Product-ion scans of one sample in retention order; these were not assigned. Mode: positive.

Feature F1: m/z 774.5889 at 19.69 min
BIG PEAKS: [184.0123; 390.2540; 185.0237]
MID-SIZE PEAKS: [385.2422; 650.5309; 186.0396; 756.5530]
SMALL PEAKS: [649.5527; 716.5266]

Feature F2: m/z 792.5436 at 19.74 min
BIG PEAKS: [184.0733]
MID-SIZE PEAKS: [651.5345; 365.3051]
SMALL PEAKS: [264.2684; 95.0853; 203.1794; 607.5572; 119.0854]

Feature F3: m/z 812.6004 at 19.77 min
BIG PEAKS: [627.6163; 184.0937]
MID-SIZE PEAKS: [754.7231; 207.9930; 605.5831; 725.5848; 185.0978]
SMALL PEAKS: [812.5928; 714.7288; 753.9839; 186.1307; 645.5951; 769.5283]

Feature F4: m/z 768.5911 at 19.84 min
BIG PEAKS: [627.5624; 184.0464]
MID-SIZE PEAKS: [626.7777; 709.5107; 625.6041]
SMALL PEAKS: [585.5258; 628.1684]

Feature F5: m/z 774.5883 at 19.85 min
BIG PEAKS: [184.0392]
MID-SIZE PEAKS: [185.0461; 390.2791; 650.5793; 186.0132]
SMALL PEAKS: [774.5784; 385.2604; 649.5767; 756.5692]

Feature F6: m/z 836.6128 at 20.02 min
BIG PEAKS: [184.0653]
MID-SIZE PEAKS: [651.6761]
SMALL PEAKS: [185.0543; 777.6077; 776.6019; 749.5662]

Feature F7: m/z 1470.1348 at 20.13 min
BIG PEAKS: [735.6147; 734.6295; 736.5778]
MID-SIZE PEAKS: [749.6348; 748.6445; 750.6050; 1411.1270; 918.6907]
SMALL PEAKS: [919.7169; 917.6272]

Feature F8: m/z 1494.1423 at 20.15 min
BIG PEAKS: [760.6004; 734.5804]
MID-SIZE PEAKS: [774.6199; 748.6239; 943.6176; 1435.1539; 917.6472]

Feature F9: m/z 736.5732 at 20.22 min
BIG PEAKS: [184.0732]
MID-SIZE PEAKS: [185.0767; 186.0774]

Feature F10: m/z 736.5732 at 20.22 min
BIG PEAKS: [184.0673; 185.0780]
MID-SIZE PEAKS: [186.0970]

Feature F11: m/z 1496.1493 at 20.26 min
BIG PEAKS: [761.6611; 735.6104; 760.6737; 734.6350; 762.6390; 736.6174]
MID-SIZE PEAKS: [775.6788; 1437.2710; 749.6763; 750.6971; 748.7393; 774.6340; 776.6486; 945.7603; 918.7034; 944.7318]
SMALL PEAKS: [917.7220; 919.7688]

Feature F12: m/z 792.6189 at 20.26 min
BIG PEAKS: [651.5295; 734.5835]
MID-SIZE PEAKS: [607.5339; 184.0086]
SMALL PEAKS: [605.6262; 606.6289; 652.2625; 612.6205]

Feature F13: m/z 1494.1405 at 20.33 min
BIG PEAKS: [760.5636; 734.5219]
MID-SIZE PEAKS: [774.5966; 748.5708; 943.6576; 1435.0826; 917.5781]
SMALL PEAKS: [762.7109; 761.6263; 945.6305; 946.7377]

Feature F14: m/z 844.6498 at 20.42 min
BIG PEAKS: [703.5502; 786.6367]
MID-SIZE PEAKS: [785.5743; 784.5770; 659.6517]
SMALL PEAKS: [478.3221; 504.4900; 479.4374; 798.6895; 505.3754; 661.5602]

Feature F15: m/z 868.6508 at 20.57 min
BIG PEAKS: [810.6955]
MID-SIZE PEAKS: [504.3567; 808.6290; 683.6392]
SMALL PEAKS: [586.3664]

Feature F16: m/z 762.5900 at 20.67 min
BIG PEAKS: [184.0155; 185.0211]
MID-SIZE PEAKS: [186.0031]

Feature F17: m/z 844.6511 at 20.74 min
BIG PEAKS: [703.5693; 786.5912]
MID-SIZE PEAKS: [659.7187; 762.5278]
SMALL PEAKS: [801.6304; 785.6324; 784.6292; 814.6312]

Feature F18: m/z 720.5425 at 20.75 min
BIG PEAKS: [579.5364; 578.6454]
MID-SIZE PEAKS: [577.6190]

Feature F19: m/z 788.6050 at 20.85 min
BIG PEAKS: [184.0541]
MID-SIZE PEAKS: [185.0623]
SMALL PEAKS: [186.1555]

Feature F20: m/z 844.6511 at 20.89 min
BIG PEAKS: [786.5726; 703.5784]
MID-SIZE PEAKS: [659.6736]

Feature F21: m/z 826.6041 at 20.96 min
BIG PEAKS: [627.5344; 184.0733; 341.3050]
MID-SIZE PEAKS: [185.0771; 203.1790]
SMALL PEAKS: [186.0792; 133.1014; 330.2797; 95.0854; 653.5120; 121.1014; 114.9157; 691.7762]

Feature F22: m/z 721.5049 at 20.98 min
BIG PEAKS: [580.5547; 578.5940; 184.0346]
MID-SIZE PEAKS: [579.5990; 703.8290; 566.6382; 704.5040]
SMALL PEAKS: [577.7093; 589.4101; 588.5191; 686.5977; 623.6754; 663.6060; 467.4219; 595.5082; 449.4071]

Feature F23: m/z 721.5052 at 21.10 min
BIG PEAKS: [184.0733]
MID-SIZE PEAKS: [580.5292; 185.0760; 186.0780; 701.5372; 504.3905; 641.5013]
SMALL PEAKS: [616.9455; 160.8370; 345.6755; 374.3785; 697.9344; 268.9707; 112.9709; 236.2912; 98.1025; 101.9998; 262.9874]

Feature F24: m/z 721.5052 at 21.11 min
BIG PEAKS: [580.5861; 184.0281; 578.5904; 579.5634]
MID-SIZE PEAKS: [186.0401; 185.0323; 704.5581]
SMALL PEAKS: [577.5217; 565.5139; 342.3396; 482.5884; 606.6083; 663.4922; 479.9205; 466.3376]

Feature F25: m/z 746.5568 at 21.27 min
BIG PEAKS: [605.4991]
MID-SIZE PEAKS: [184.0005; 604.5772; 603.6098]
SMALL PEAKS: [184.9913]

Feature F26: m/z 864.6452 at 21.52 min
BIG PEAKS: [184.0331]
MID-SIZE PEAKS: [782.6143]
SMALL PEAKS: [804.5117; 580.2130; 805.5726; 679.6005; 600.3897; 504.3410; 808.6633; 796.6485]

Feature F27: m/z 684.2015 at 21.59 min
BIG PEAKS: [341.0181; 359.0285; 355.0702; 221.0845; 429.0887; 149.0450; 225.0431]
MID-SIZE PEAKS: [285.0097; 281.0511; 400.9848; 239.0950; 299.0619; 207.0325; 266.9993; 475.0033; 223.0636; 147.0656; 418.9952]

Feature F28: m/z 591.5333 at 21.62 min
BIG PEAKS: [591.5382; 265.1921]
MID-SIZE PEAKS: [251.1762; 573.4832; 253.1660; 341.2754; 267.2032; 517.4977; 247.1811]
SMALL PEAKS: [135.1047; 233.1826; 149.0594; 137.1098; 321.2940; 151.1582; 499.4458; 574.4323; 163.0576]

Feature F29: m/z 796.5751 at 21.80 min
BIG PEAKS: [184.0732; 655.5649]
SMALL PEAKS: [265.2526; 121.1011; 95.0852; 612.5685; 135.1167; 146.9817; 109.1010; 93.0695; 167.9797; 205.1949; 613.5748; 736.5613; 107.0852; 360.3261; 339.2900]

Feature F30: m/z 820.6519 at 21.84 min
BIG PEAKS: [184.0733; 637.5740; 679.5632]
MID-SIZE PEAKS: [761.5576; 164.0079; 146.9812; 343.1911; 478.3277; 565.9038; 657.5724; 260.0324]
SMALL PEAKS: [478.8068; 416.7758; 215.7794; 172.8021; 602.7780]

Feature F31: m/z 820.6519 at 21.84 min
BIG PEAKS: [679.6063; 762.6954; 761.5996; 777.5232]
MID-SIZE PEAKS: [635.6196; 760.5816; 184.0842]
SMALL PEAKS: [478.3457; 677.8988; 678.7740; 784.6974; 506.4431; 776.6042]

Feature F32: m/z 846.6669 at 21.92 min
BIG PEAKS: [788.6503]
MID-SIZE PEAKS: [705.6062; 787.7150; 786.8101]
SMALL PEAKS: [661.6718; 183.9627; 810.5858; 803.5767; 817.0506]

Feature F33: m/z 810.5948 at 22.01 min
BIG PEAKS: [146.9818; 627.5315; 605.5500; 751.5239]
MID-SIZE PEAKS: [810.5989; 467.2533]
SMALL PEAKS: [184.0733; 469.2696; 265.2524]

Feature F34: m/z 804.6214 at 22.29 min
BIG PEAKS: [184.0733; 605.5499]
MID-SIZE PEAKS: [185.0769]
SMALL PEAKS: [186.0776]

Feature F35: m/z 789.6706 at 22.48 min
BIG PEAKS: [184.0401]
MID-SIZE PEAKS: [185.0059; 746.5416; 771.7022]
SMALL PEAKS: [186.0207; 506.3394; 665.6797; 745.5657; 664.5712; 770.6919; 604.5770]

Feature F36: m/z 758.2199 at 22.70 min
BIG PEAKS: [281.0508; 299.0616; 341.0176; 149.0448; 359.0283; 415.0363; 221.0843; 355.0699; 225.0429; 184.0732]
MID-SIZE PEAKS: [239.0947; 344.9762; 147.0656; 429.0881; 285.0093; 326.9656; 207.0323; 167.0552]

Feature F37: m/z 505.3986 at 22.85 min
BIG PEAKS: [487.5339]
MID-SIZE PEAKS: [447.3405; 486.8123; 497.0811; 449.4294; 329.3148]
SMALL PEAKS: [431.5130; 488.5528; 421.3996; 459.5269; 477.4677; 420.4764; 463.4005; 417.4967; 489.2303; 461.2621; 426.4229; 473.7048]

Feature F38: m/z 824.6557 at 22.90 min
BIG PEAKS: [184.0129; 683.5858; 765.6162; 764.6793]
MID-SIZE PEAKS: [824.6607]
SMALL PEAKS: [641.5983; 766.3667]

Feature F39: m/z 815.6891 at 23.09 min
BIG PEAKS: [184.0680; 797.6830]
MID-SIZE PEAKS: [185.0482; 186.0394]

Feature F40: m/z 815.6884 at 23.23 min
BIG PEAKS: [184.0643; 797.7466; 185.0590]
MID-SIZE PEAKS: [186.0730]

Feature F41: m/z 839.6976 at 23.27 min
BIG PEAKS: [184.0433; 780.6226]
MID-SIZE PEAKS: [821.7503; 779.6403; 656.5928]
SMALL PEAKS: [698.7156]

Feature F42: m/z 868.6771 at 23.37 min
BIG PEAKS: [184.0252; 810.6498; 792.6769]
MID-SIZE PEAKS: [630.6529; 809.6712]
SMALL PEAKS: [683.6406; 808.6170; 648.6542]

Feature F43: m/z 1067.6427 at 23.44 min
BIG PEAKS: [955.5179]
MID-SIZE PEAKS: [899.4559; 1011.5806]
SMALL PEAKS: [843.3931]

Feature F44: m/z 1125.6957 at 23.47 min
BIG PEAKS: [639.6752; 1067.6721; 638.7714; 837.7064; 1108.8458]
MID-SIZE PEAKS: [801.4904; 963.8638; 621.6387; 1065.7025; 772.6818; 1062.8467; 850.8351; 962.6090; 975.1433; 961.7390; 1057.5355; 809.8871; 847.6077]

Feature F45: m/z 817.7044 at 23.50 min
BIG PEAKS: [184.0697; 185.0798]
MID-SIZE PEAKS: [799.7574; 186.0709]
SMALL PEAKS: [774.5803]

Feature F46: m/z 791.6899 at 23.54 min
BIG PEAKS: [184.0060]
MID-SIZE PEAKS: [184.9861; 666.6020; 667.6215; 773.7499; 186.0000]
SMALL PEAKS: [772.7677]

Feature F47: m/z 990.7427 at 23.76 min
BIG PEAKS: [823.7458; 990.7341; 908.8096; 905.7674]
MID-SIZE PEAKS: [972.8929; 887.5900; 850.7875; 648.6656; 930.9060; 931.6313; 954.8782; 808.8306; 955.8519; 907.8024; 824.8066; 851.8997]
SMALL PEAKS: [666.8142; 810.7195]

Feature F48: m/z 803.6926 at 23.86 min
BIG PEAKS: [184.0237]
MID-SIZE PEAKS: [184.9942; 785.7287]
SMALL PEAKS: [784.6502; 186.0976]

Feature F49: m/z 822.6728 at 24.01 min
BIG PEAKS: [184.0131]
SMALL PEAKS: [548.4553; 763.6506]

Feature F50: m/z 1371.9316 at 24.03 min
BIG PEAKS: [824.4482; 823.5096; 548.5091; 822.5787; 547.5166; 1295.6549; 849.3840; 1290.0620]
MID-SIZE PEAKS: [825.4581; 1286.8011; 805.4410; 573.4651; 1348.8885; 797.3846; 332.7307; 1342.2933; 680.5298; 1313.0490]

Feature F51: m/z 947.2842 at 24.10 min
BIG PEAKS: [864.7401; 865.7162]
MID-SIZE PEAKS: [837.8662; 887.7363; 863.7808]
SMALL PEAKS: [888.7556; 928.8433; 929.8492; 886.5945; 844.5507; 862.6378; 911.7038; 708.5000; 889.6816; 709.4135]

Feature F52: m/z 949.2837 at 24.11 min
BIG PEAKS: [863.7485; 864.7206; 866.6324; 867.7593; 837.7271]
MID-SIZE PEAKS: [838.8134; 889.7108]
SMALL PEAKS: [930.6422; 913.6960; 931.7530; 932.7197; 575.6395; 352.9069]

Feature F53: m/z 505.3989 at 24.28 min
BIG PEAKS: [487.5230]
MID-SIZE PEAKS: [447.4143; 496.7547]
SMALL PEAKS: [421.3730; 463.2887; 423.3067; 486.5542; 443.7468; 449.5195; 448.3125; 419.2273; 329.4056; 373.3772; 420.1785; 475.7325; 333.8785; 351.3991; 137.1010]

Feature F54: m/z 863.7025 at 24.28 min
BIG PEAKS: [680.6312; 804.6230]
MID-SIZE PEAKS: [146.9818; 863.6961]
SMALL PEAKS: [184.0735; 640.6387]

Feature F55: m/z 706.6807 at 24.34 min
BIG PEAKS: [580.3629; 184.0733; 579.3591; 454.2216; 453.2190]
MID-SIZE PEAKS: [264.2686; 327.0778; 429.6570; 354.6822; 299.7454; 521.7456; 582.9519; 106.1268]

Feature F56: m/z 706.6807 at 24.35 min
BIG PEAKS: [580.3965; 579.4487; 648.6353; 630.6584]
MID-SIZE PEAKS: [581.4361; 688.6849; 454.3123; 453.2846]
SMALL PEAKS: [646.2718; 184.1153; 607.7477]

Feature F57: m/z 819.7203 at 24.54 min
BIG PEAKS: [183.9866; 184.9962]
MID-SIZE PEAKS: [801.6812; 186.0805]

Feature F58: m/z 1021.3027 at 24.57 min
BIG PEAKS: [840.8745; 937.4979; 946.7421; 839.7564]
MID-SIZE PEAKS: [890.8287; 962.7037; 1005.7944; 830.8052; 1003.8858; 698.5435; 385.2202; 591.8887; 751.7051; 940.7382; 964.6376; 865.0162; 935.7078; 455.3046]

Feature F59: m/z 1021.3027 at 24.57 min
BIG PEAKS: [839.7997; 945.7024; 936.8832; 963.6158; 1002.0947]
MID-SIZE PEAKS: [962.8957; 939.6787; 1003.2155; 851.7906; 909.7792; 919.2033; 975.8672; 389.1723; 925.7339; 984.8912; 961.9700; 297.3618; 842.5043]

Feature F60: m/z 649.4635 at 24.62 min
BIG PEAKS: [649.4709]
MID-SIZE PEAKS: [442.2928; 443.2650; 593.4390; 441.3455]
SMALL PEAKS: [592.4455; 386.2612; 631.6104; 387.2245; 348.1428; 385.3042; 347.1439; 481.2798; 537.4009; 330.2145; 349.1194; 291.1143]

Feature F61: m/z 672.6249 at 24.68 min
BIG PEAKS: [654.7042]

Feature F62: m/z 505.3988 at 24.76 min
BIG PEAKS: [487.3994]
MID-SIZE PEAKS: [488.3531; 445.3591; 447.4126; 459.4064; 253.2273; 417.4913; 287.3223; 446.3912; 351.3749; 463.2104; 423.2267; 305.3533]
SMALL PEAKS: [343.2838; 415.4453; 437.1565; 405.4633; 419.2800]

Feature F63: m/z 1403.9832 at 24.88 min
BIG PEAKS: [576.6635; 604.6904; 831.6941; 575.8250]
MID-SIZE PEAKS: [549.5667; 1274.1165; 771.6409; 843.7045; 881.4723; 1139.0424; 1318.6561; 1219.1726; 785.4828; 839.6154; 1362.9343; 1338.8097; 577.5226; 777.1002]

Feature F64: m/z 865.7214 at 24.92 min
BIG PEAKS: [806.6974]
MID-SIZE PEAKS: [682.8605]
SMALL PEAKS: [805.6566; 797.7104; 783.6012; 611.2212]

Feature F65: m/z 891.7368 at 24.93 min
BIG PEAKS: [708.6614; 832.6548]
MID-SIZE PEAKS: [105.9255; 776.3475; 277.2091; 269.7180]

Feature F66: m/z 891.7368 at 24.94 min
BIG PEAKS: [832.6678]
MID-SIZE PEAKS: [831.6640; 823.5294; 469.3629; 635.5226; 873.8347; 833.7052; 708.7184; 550.9082; 706.6824]
SMALL PEAKS: [670.6346; 611.1448; 663.4386; 587.6868; 637.5547; 809.6716; 874.5665; 609.3618]

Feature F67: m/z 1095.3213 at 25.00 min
BIG PEAKS: [894.6694; 1075.9083; 1078.7194; 791.3723; 1012.1228]
MID-SIZE PEAKS: [1075.1031; 922.4222; 1077.7839; 1014.5750; 1036.7712; 917.7150; 944.7616; 920.6551]

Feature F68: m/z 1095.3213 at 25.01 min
BIG PEAKS: [1028.1759; 1075.8722; 645.8437; 1020.3538; 782.6639; 496.5330; 983.3801; 476.6865; 737.5982; 1058.8518; 869.8572; 1078.8451; 937.8685; 866.0040; 1051.3871; 1010.6372; 859.5954; 1026.5243]

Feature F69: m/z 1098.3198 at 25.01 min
BIG PEAKS: [1013.6075; 1065.7313; 1079.8605; 839.8580; 802.6771; 714.6754; 1076.3469; 948.5491; 623.6735; 1080.9069; 1038.8531; 473.3101; 603.6730; 865.0435; 1032.3112]
MID-SIZE PEAKS: [810.7244; 1016.9390; 894.7556]

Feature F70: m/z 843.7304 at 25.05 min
BIG PEAKS: [184.0285; 825.7165]
MID-SIZE PEAKS: [843.7195]

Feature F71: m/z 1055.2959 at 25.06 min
BIG PEAKS: [221.0841; 355.0699; 281.0505; 149.0449; 225.0424; 341.0178; 299.0619; 356.0708; 359.0273; 285.0096; 282.0516; 415.0363; 239.0948]
MID-SIZE PEAKS: [342.0165; 222.0835; 207.0320; 400.9835; 300.0627]

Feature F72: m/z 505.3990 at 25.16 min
BIG PEAKS: [173.9201; 244.1595; 247.9999; 100.9423; 298.7581; 174.8526; 186.8232; 457.2075; 386.6530; 124.0490]

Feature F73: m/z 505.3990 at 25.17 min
BIG PEAKS: [505.4059; 487.4326]
MID-SIZE PEAKS: [447.1850; 488.3974; 445.1150; 469.4278; 446.4480; 463.0947; 497.1624; 253.0422; 329.2558; 437.0913; 269.1454; 365.3892]
SMALL PEAKS: [175.1760; 263.2140; 311.0492; 448.4428]

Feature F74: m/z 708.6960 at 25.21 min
BIG PEAKS: [650.6429; 632.7028]
MID-SIZE PEAKS: [690.7827; 691.5653; 652.0007; 673.6304; 653.5701]
SMALL PEAKS: [637.5728; 341.3327; 648.5948; 299.1926; 681.4709; 603.4756; 592.4907]

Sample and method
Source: Homo sapiens
Acquired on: LTQ Orbitrap Velos
This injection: material: cultured cells (lipid extract); strain: Huh7 cell line; time: 24 h post infection; method: positive ion mode lipidomics, LC-MS/MS; treatment: Zika virus infection
Dataset: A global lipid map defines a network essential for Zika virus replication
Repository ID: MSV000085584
